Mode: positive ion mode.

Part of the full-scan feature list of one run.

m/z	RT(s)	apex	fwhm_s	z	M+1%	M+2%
539.540	959	9.0e1	18	-	-	-
273.173	959	6.4e1	14	-	-	-
486.405	959	5.5e1	7	-	-	-
415.314	959	5.4e1	8	-	-	-
625.528	959	4.9e1	4	-	-	-
630.492	959	4.8e1	4	-	-	-
371.286	959	4.7e1	3	-	-	-
322.302	959	4.2e1	19	-	-	-
456.458	959	4.0e1	6	-	-	-
611.201	959	3.1e1	5	3	116	-
380.331	959	8.0e1	14	-	-	-
408.367	959	7.9e1	10	-	-	-
447.370	959	7.9e1	3	-	-	-
567.571	959	7.8e1	18	-	-	-
646.635	959	7.6e1	9	-	-	-
473.367	959	7.0e1	4	-	-	-
411.362	959	6.9e1	7	-	-	-
433.353	959	6.5e1	7	-	-	-
474.391	959	5.3e1	5	-	-	-
712.620	959	4.7e1	6	-	-	-
760.599	959	3.9e1	5	-	-	-
402.294	959	3.3e1	3	-	-	-
632.612	960	9.3e1	11	-	-	-
613.522	960	8.2e1	8	-	-	-
646.623	960	7.9e1	7	-	-	-
559.495	960	7.7e1	7	-	-	-
433.360	960	5.9e1	9	-	-	-
540.442	960	5.8e1	4	-	-	-
644.504	960	4.8e1	8	-	-	-
393.326	960	4.5e1	3	-	-	-
420.355	960	4.4e1	5	-	-	-
556.588	960	3.6e1	3	-	-	-
686.663	960	3.6e1	4	-	-	-
195.127	960	3.4e1	12	-	-	-
485.502	960	3.1e1	10	-	-	-
521.489	961	9.0e1	5	-	-	-
501.407	961	7.7e1	3	-	-	-
515.431	961	7.3e1	3	-	-	-
451.404	961	6.8e1	9	-	-	-
453.408	961	6.4e1	3	-	-	-
502.438	961	6.0e1	9	-	-	-
429.325	961	5.7e1	14	-	-	-
533.377	961	5.7e1	6	-	-	-
541.449	961	5.7e1	13	-	-	-
638.669	961	4.9e1	3	-	-	-
142.994	961	4.2e1	15	-	-	-
664.678	961	7.0e1	13	-	-	-
484.496	961	5.7e1	11	-	-	-
596.515	961	5.5e1	6	-	-	-
217.108	961	4.9e1	21	-	-	-
611.509	961	4.3e1	7	-	-	-
539.428	961	3.4e1	3	-	-	-
551.538	962	1.0e2	15	-	-	-
523.507	962	9.6e1	5	-	-	-
585.511	962	6.7e1	6	-	-	-
341.286	962	3.2e1	10	-	-	-
594.599	962	1.2e2	51	-	-	-
556.458	962	1.2e2	15	-	-	-
537.515	962	1.1e2	15	-	-	-
549.515	962	1.0e2	8	-	-	-
636.649	962	9.0e1	29	-	-	-
654.590	962	6.3e1	5	-	-	-
579.472	962	3.8e1	4	-	-	-
674.510	962	3.5e1	4	-	-	-
507.467	963	1.0e2	22	-	-	-
519.466	963	9.5e1	6	-	-	-
466.432	963	9.4e1	10	-	-	-
447.364	963	9.1e1	6	-	-	-
622.638	963	9.0e1	8	-	-	-
377.307	963	6.7e1	10	-	-	-
662.670	963	6.4e1	3	-	-	-
599.511	963	6.4e1	6	-	-	-
726.651	963	4.7e1	4	-	-	-
577.400	963	4.7e1	5	-	-	-
409.362	963	4.7e1	7	-	-	-
494.818	963	3.1e1	8	-	-	-
513.432	963	8.8e1	4	-	-	-
505.453	963	8.5e1	26	-	-	-
591.562	963	7.6e1	5	-	-	-
490.440	963	6.9e1	4	-	-	-
462.406	963	6.7e1	12	-	-	-
660.515	963	5.7e1	9	-	-	-
582.485	963	4.8e1	8	-	-	-
322.296	963	3.2e1	5	-	-	-
423.355	964	9.2e1	3	-	-	-
561.515	964	8.9e1	8	-	-	-
581.580	964	8.2e1	3	-	-	-
465.416	964	8.0e1	4	-	-	-
435.371	964	7.6e1	41	-	-	-
563.537	964	7.5e1	6	-	-	-
273.169	964	7.1e1	4	-	-	-
663.470	964	4.9e1	13	-	-	-
511.406	964	4.4e1	4	-	-	-
458.362	964	4.2e1	8	-	-	-
355.298	964	4.2e1	3	-	-	-
353.302	964	4.0e1	4	-	-	-
389.294	964	3.6e1	7	-	-	-
571.480	964	1.1e2	9	-	-	-
618.594	964	1.0e2	6	-	-	-
425.372	964	8.0e1	3	-	-	-
415.305	964	7.1e1	7	-	-	-
515.425	964	6.6e1	4	-	-	-
541.554	964	5.4e1	4	-	-	-
649.641	964	4.8e1	4	-	-	-
700.678	964	4.1e1	6	-	-	-
678.254	964	3.5e1	4	-	-	-
480.450	965	1.1e2	9	-	-	-
681.457	965	1.0e2	6	-	-	-
437.380	965	7.8e1	2	-	-	-
597.524	965	6.4e1	6	-	-	-
349.296	965	5.6e1	16	-	-	-
371.287	965	5.2e1	7	-	-	-
456.446	965	4.9e1	7	-	-	-
684.218	965	3.8e1	17	-	-	-
444.350	965	3.6e1	5	-	-	-
563.459	965	3.6e1	3	-	-	-
535.499	965	9.7e1	16	-	-	-
539.531	965	8.8e1	6	-	-	-
451.394	965	8.2e1	5	-	-	-
481.446	965	8.1e1	8	-	-	-
575.427	965	6.7e1	7	-	-	-
631.503	965	6.3e1	11	-	-	-
672.651	965	6.1e1	24	-	-	-
676.667	965	5.5e1	4	-	-	-
621.622	965	5.5e1	7	-	-	-
291.257	965	5.5e1	12	-	-	-
354.294	965	5.3e1	8	-	-	-
675.658	965	4.0e1	8	-	-	-
341.943	965	3.6e1	5	-	-	-
556.466	966	1.2e2	6	-	-	-
526.536	966	9.0e1	4	-	-	-
544.483	966	9.0e1	9	-	-	-
650.656	966	7.2e1	5	1	57	-
367.318	966	6.4e1	5	-	-	-
554.448	966	6.0e1	7	-	-	-
365.294	966	5.2e1	22	-	-	-
630.482	966	4.6e1	5	-	-	-
379.307	966	1.1e2	6	-	-	-
426.399	966	1.1e2	12	-	-	-
523.496	966	9.8e1	7	-	-	-
509.485	966	9.7e1	15	-	-	-
499.405	966	7.8e1	12	-	-	-
559.501	966	7.7e1	5	-	-	-
513.423	966	7.6e1	4	-	-	-
313.243	966	5.9e1	18	-	-	-
448.386	966	5.6e1	3	-	-	-
672.536	966	5.1e1	16	-	-	-
688.689	966	4.9e1	11	-	-	-
687.575	966	4.5e1	3	-	-	-
452.412	967	1.1e2	20	-	-	-
632.617	967	1.0e2	13	-	-	-
493.455	967	8.4e1	6	-	-	-
484.487	967	6.2e1	4	-	-	-
407.338	967	5.1e1	8	-	-	-
666.707	967	4.1e1	5	-	-	-
487.388	967	1.1e2	7	-	-	-
493.448	967	9.5e1	19	-	-	-
610.626	967	9.4e1	10	-	-	-
525.514	967	9.3e1	10	-	-	-
533.486	967	8.6e1	3	-	-	-
459.359	967	8.1e1	8	-	-	-
461.385	967	7.9e1	11	-	-	-
425.380	967	7.8e1	7	-	-	-
391.295	967	7.8e1	14	-	-	-
501.412	967	7.0e1	7	-	-	-
497.489	967	6.7e1	12	-	-	-
674.655	967	5.7e1	4	-	-	-
678.268	967	4.2e1	9	-	-	-
760.568	967	3.4e1	6	-	-	-
648.645	968	1.0e2	12	-	-	-
443.349	968	8.4e1	4	-	-	-
660.643	968	6.5e1	4	-	-	-
143.962	968	6.5e1	7	-	-	-
516.442	968	6.4e1	4	-	-	-
593.595	968	6.3e1	4	-	-	-
471.373	968	6.2e1	9	-	-	-
448.380	968	6.0e1	2	-	-	-
363.287	968	5.8e1	4	-	-	-
658.633	968	5.3e1	3	-	-	-
714.574	968	4.8e1	4	-	-	-
368.316	968	4.8e1	15	-	-	-
523.390	968	3.4e1	4	-	-	-
622.627	968	9.5e1	5	-	-	-
435.371	968	8.7e1	79	-	-	-
478.438	968	8.1e1	4	-	-	-
559.488	968	7.6e1	5	-	-	-
696.627	968	5.9e1	4	-	-	-
217.111	968	5.0e1	7	-	-	-
457.353	968	4.9e1	9	-	-	-
704.715	968	3.8e1	12	-	-	-
588.556	969	1.2e2	12	-	-	-
473.377	969	8.1e1	10	-	-	-
660.654	969	6.7e1	13	-	-	-
476.422	969	6.7e1	17	-	-	-
352.310	969	4.6e1	9	-	-	-
385.298	969	4.6e1	4	-	-	-
513.531	969	4.2e1	7	-	-	-
791.603	969	3.5e1	5	-	-	-
335.283	969	1.2e2	67	-	-	-
518.466	969	8.9e1	20	-	-	-
540.453	969	7.0e1	9	-	-	-
663.672	969	4.1e1	5	-	-	-
631.609	969	3.5e1	3	-	-	-
380.335	970	8.7e1	11	-	-	-
436.391	970	7.8e1	7	-	-	-
561.517	970	7.4e1	5	-	-	-
670.636	970	6.7e1	5	-	-	-
354.291	970	4.8e1	5	-	-	-
581.488	970	4.2e1	4	-	-	-
105.958	970	3.0e1	12	-	-	-
557.473	970	1.2e2	6	-	-	-
527.444	970	9.5e1	4	-	-	-
449.381	970	7.7e1	8	-	-	-
586.460	970	6.7e1	5	-	-	-
541.558	970	5.3e1	4	-	-	-
492.447	971	8.5e1	9	-	-	-
533.480	971	8.2e1	5	-	-	-
563.543	971	7.6e1	7	-	-	-
515.431	971	6.6e1	7	-	-	-
684.601	971	6.6e1	5	-	-	-
647.620	971	5.5e1	4	-	-	-
488.419	971	5.1e1	4	-	-	-
556.588	971	4.4e1	11	-	-	-
528.558	971	4.3e1	8	-	-	-
661.512	971	4.1e1	6	-	-	-
689.552	971	4.1e1	5	-	-	-
358.269	971	3.2e1	5	-	-	-
465.408	971	1.0e2	8	-	-	-
408.364	971	8.9e1	4	-	-	-
646.625	971	7.6e1	8	-	-	-
650.661	971	7.0e1	4	-	-	-
439.393	971	6.8e1	6	-	-	-
397.345	971	6.7e1	10	-	-	-
433.357	971	6.6e1	4	-	-	-
421.354	971	6.5e1	9	-	-	-
488.400	971	6.4e1	7	-	-	-
664.681	971	6.1e1	7	-	-	-
547.406	971	6.0e1	7	-	-	-
617.595	971	5.7e1	4	-	-	-
589.554	971	5.7e1	8	-	-	-
353.294	971	5.3e1	10	-	-	-
690.697	971	5.3e1	7	-	-	-
676.679	971	5.1e1	7	-	-	-
420.356	971	4.8e1	6	-	-	-
610.183	971	4.7e1	5	-	-	-
409.367	971	4.6e1	5	-	-	-
322.300	971	4.2e1	8	-	-	-
284.912	971	3.3e1	7	-	-	-
618.597	972	1.1e2	31	-	-	-
441.368	972	1.1e2	6	-	-	-
702.550	972	1.0e2	23	-	-	-
577.555	972	8.9e1	12	-	-	-
670.592	972	8.4e1	5	-	-	-
539.533	972	8.3e1	8	-	-	-
411.366	972	8.2e1	26	-	-	-
540.445	972	5.6e1	4	-	-	-
457.358	972	4.8e1	4	-	-	-
666.690	972	4.3e1	6	-	-	-
542.578	972	3.8e1	4	-	-	-
527.542	972	3.7e1	3	-	-	-
458.355	972	3.2e1	4	-	-	-
384.365	972	3.1e1	4	-	-	-
468.402	972	1.2e2	4	-	-	-
451.400	972	8.9e1	9	-	-	-
477.415	972	8.8e1	18	-	-	-
459.360	972	8.6e1	9	-	-	-
579.573	972	8.1e1	9	-	-	-
406.343	972	3.4e1	4	-	-	-
536.191	972	3.3e1	6	-	-	-
359.242	972	3.2e1	6	-	-	-
146.984	973	9.2e1	72	-	-	-
408.369	973	7.8e1	23	-	-	-
490.431	973	7.7e1	11	-	-	-
337.332	973	7.2e1	5	-	-	-
657.570	973	7.0e1	7	-	-	-
652.665	973	6.5e1	6	-	-	-
650.670	973	5.5e1	6	-	-	-
716.710	973	3.4e1	5	-	-	-
751.511	973	3.3e1	4	-	-	-
251.192	973	3.2e1	5	-	-	-
505.447	973	8.2e1	4	-	-	-
355.298	973	5.6e1	7	-	-	-
564.438	973	4.7e1	3	-	-	-
587.463	973	4.6e1	4	-	-	-
402.300	973	4.4e1	16	-	-	-
598.529	974	1.0e2	15	-	-	-
479.432	974	9.7e1	38	-	-	-
568.477	974	7.6e1	22	-	-	-
533.380	974	7.3e1	6	-	-	-
605.588	974	6.3e1	5	-	-	-
582.500	974	5.0e1	4	-	-	-
450.408	974	8.9e1	29	-	-	-
449.390	974	8.4e1	16	-	-	-
511.501	974	8.3e1	9	-	-	-
391.299	974	8.2e1	9	-	-	-
319.300	974	6.3e1	4	-	-	-
291.257	974	6.2e1	11	-	-	-
565.460	974	6.0e1	10	-	-	-
671.590	974	5.5e1	4	-	-	-
712.629	974	5.1e1	4	-	-	-
398.375	974	4.2e1	18	-	-	-
413.383	974	3.5e1	5	-	-	-
545.474	975	9.5e1	15	-	-	-
551.541	975	8.8e1	5	-	-	-
475.405	975	8.3e1	10	-	-	-
461.390	975	6.9e1	5	-	-	-
698.618	975	6.8e1	14	-	-	-
637.649	975	5.2e1	4	-	-	-
368.317	975	4.9e1	5	-	-	-
444.354	975	4.5e1	4	-	-	-
389.286	975	4.3e1	5	-	-	-
689.541	975	4.2e1	8	-	-	-
521.483	975	9.5e1	27	-	-	-
616.476	975	8.6e1	16	-	-	-
530.461	975	8.4e1	16	-	-	-
607.590	975	8.2e1	5	-	-	-
567.580	975	6.8e1	7	-	-	-
504.457	975	6.8e1	16	-	-	-
663.479	975	5.7e1	14	-	-	-
593.499	975	4.8e1	9	-	-	-
352.302	975	3.9e1	4	-	-	-
692.713	975	3.9e1	3	-	-	-
447.366	976	9.0e1	15	-	-	-
616.595	976	8.0e1	5	-	-	-
646.636	976	6.9e1	7	-	-	-
609.607	976	6.4e1	5	-	-	-
583.496	976	5.9e1	5	-	-	-
409.362	976	5.7e1	4	-	-	-
583.603	976	4.3e1	13	-	-	-
610.200	976	3.9e1	2	-	-	-
630.598	976	1.0e2	6	-	-	-
509.477	976	1.0e2	5	-	-	-
473.372	976	8.2e1	9	-	-	-
501.416	976	6.6e1	10	-	-	-
662.669	976	6.5e1	11	-	-	-
415.308	976	6.2e1	5	-	-	-
383.337	976	3.6e1	10	-	-	-
353.288	976	3.5e1	3	-	-	-
366.324	977	1.1e2	30	-	-	-
519.465	977	9.2e1	17	-	-	-
584.490	977	9.0e1	5	-	-	-
650.651	977	8.9e1	5	-	-	-
565.559	977	8.1e1	2	-	-	-
659.540	977	7.7e1	7	-	-	-
553.563	977	6.8e1	7	-	-	-
674.511	977	6.3e1	4	-	-	-
649.642	977	5.6e1	9	-	-	-
393.325	977	5.6e1	24	-	-	-
500.422	977	5.5e1	4	-	-	-
630.483	977	5.2e1	4	-	-	-
596.511	977	5.0e1	7	-	-	-
704.716	977	3.1e1	3	-	-	-
634.633	977	1.0e2	44	-	-	-
574.541	977	9.6e1	16	-	-	-
380.327	977	8.5e1	6	-	-	-
477.420	977	8.0e1	7	-	-	-
544.478	977	7.7e1	16	-	-	-
670.587	977	7.6e1	5	-	-	-
638.662	977	6.4e1	3	1	44	-
541.457	977	6.2e1	8	-	-	-
490.443	977	6.2e1	5	-	-	-
516.443	977	5.8e1	16	-	-	-
511.393	977	4.5e1	6	-	-	-
451.398	978	8.8e1	6	-	-	-
464.420	978	8.6e1	31	-	-	-
475.400	978	8.2e1	3	-	-	-
436.385	978	8.1e1	7	-	-	-
481.448	978	8.1e1	5	-	-	-
453.408	978	7.9e1	5	-	-	-
596.616	978	7.6e1	7	-	-	-
644.224	978	7.0e1	3	-	-	-
688.536	978	4.4e1	5	-	-	-
625.654	978	4.3e1	6	-	-	-
661.644	978	4.0e1	7	-	-	-
683.592	978	3.8e1	7	-	-	-
445.128	978	3.7e1	3	-	-	-
243.891	978	3.4e1	6	-	-	-
684.224	978	3.3e1	4	-	-	-
441.365	978	1.1e2	7	-	-	-
466.418	978	1.0e2	13	-	-	-
540.552	978	9.5e1	10	-	-	-
587.484	978	8.1e1	3	-	-	-
558.498	978	7.7e1	5	-	-	-
476.417	978	6.8e1	10	-	-	-
644.623	978	5.9e1	14	-	-	-
433.353	978	5.6e1	6	-	-	-
143.966	978	5.6e1	2	-	-	-
407.340	978	5.3e1	9	-	-	-
717.567	978	3.5e1	5	-	-	-
370.352	978	3.1e1	4	-	-	-
588.552	979	1.1e2	2	-	-	-
547.490	979	1.1e2	8	-	-	-
452.407	979	9.8e1	9	-	-	-
527.441	979	8.6e1	4	-	-	-
421.358	979	7.4e1	16	-	-	-
354.298	979	6.9e1	8	-	-	-
540.443	979	6.9e1	7	-	-	-
555.457	979	6.8e1	5	-	-	-
660.510	979	6.2e1	6	-	-	-
595.598	979	6.0e1	13	-	-	-
